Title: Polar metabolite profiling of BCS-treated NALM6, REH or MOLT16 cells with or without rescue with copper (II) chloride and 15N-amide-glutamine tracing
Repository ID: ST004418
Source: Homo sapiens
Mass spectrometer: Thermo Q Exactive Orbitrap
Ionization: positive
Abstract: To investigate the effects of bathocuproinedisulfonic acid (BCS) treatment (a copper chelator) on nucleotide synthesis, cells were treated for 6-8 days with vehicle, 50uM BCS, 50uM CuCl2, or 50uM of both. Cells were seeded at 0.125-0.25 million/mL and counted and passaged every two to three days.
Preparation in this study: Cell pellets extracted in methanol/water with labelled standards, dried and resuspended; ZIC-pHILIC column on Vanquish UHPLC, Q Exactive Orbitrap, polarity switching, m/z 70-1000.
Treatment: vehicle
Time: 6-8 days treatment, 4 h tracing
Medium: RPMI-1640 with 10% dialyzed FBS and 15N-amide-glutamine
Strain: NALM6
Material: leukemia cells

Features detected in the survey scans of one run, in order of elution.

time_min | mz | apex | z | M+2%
9.49 | 113.071 | 8.4e4 | - | -
9.49 | 376.085 | 7.7e4 | - | -
9.52 | 155.043 | 5.2e5 | - | -
9.52 | 324.091 | 2.8e5 | - | -
9.52 | 148.085 | 2.6e5 | - | -
9.52 | 221.076 | 2.5e5 | - | -
9.52 | 332.076 | 1.7e5 | - | -
9.52 | 285.068 | 1.7e5 | - | -
9.52 | 196.082 | 1.5e5 | - | -
9.52 | 118.050 | 1.2e5 | - | -
9.54 | 507.114 | 4.3e5 | - | -
9.54 | 133.080 | 3.5e5 | - | -
9.54 | 85.028 | 3.4e5 | - | -
9.54 | 566.103 | 3.1e5 | - | -
9.54 | 338.118 | 2.6e5 | - | -
9.54 | 349.016 | 2.4e5 | - | -
9.54 | 172.061 | 1.9e5 | - | -
9.54 | 120.044 | 1.8e5 | - | -
9.54 | 129.102 | 1.1e5 | - | -
9.56 | 267.081 | 5.6e5 | - | -
9.56 | 368.089 | 5.0e5 | - | -
9.56 | 307.989 | 3.1e5 | - | -
9.56 | 252.107 | 3.0e5 | - | -
9.56 | 195.077 | 2.6e5 | - | -
9.56 | 163.112 | 2.0e5 | - | -
9.59 | 136.064 | 5.5e5 | - | -
9.59 | 351.032 | 5.4e5 | - | -
9.59 | 387.044 | 4.2e5 | - | -
9.59 | 385.044 | 3.9e5 | - | -
9.59 | 279.011 | 3.6e5 | - | -
9.59 | 71.073 | 3.5e5 | - | -
9.59 | 77.036 | 2.9e5 | - | -
9.59 | 208.986 | 2.4e5 | - | -
9.59 | 139.988 | 2.2e5 | - | -
9.59 | 317.081 | 1.6e5 | - | -
9.59 | 129.066 | 1.3e5 | - | -
9.61 | 206.991 | 6.4e5 | - | -
9.61 | 212.012 | 4.4e5 | - | -
9.61 | 349.031 | 3.2e5 | - | -
9.61 | 117.102 | 2.6e5 | - | -
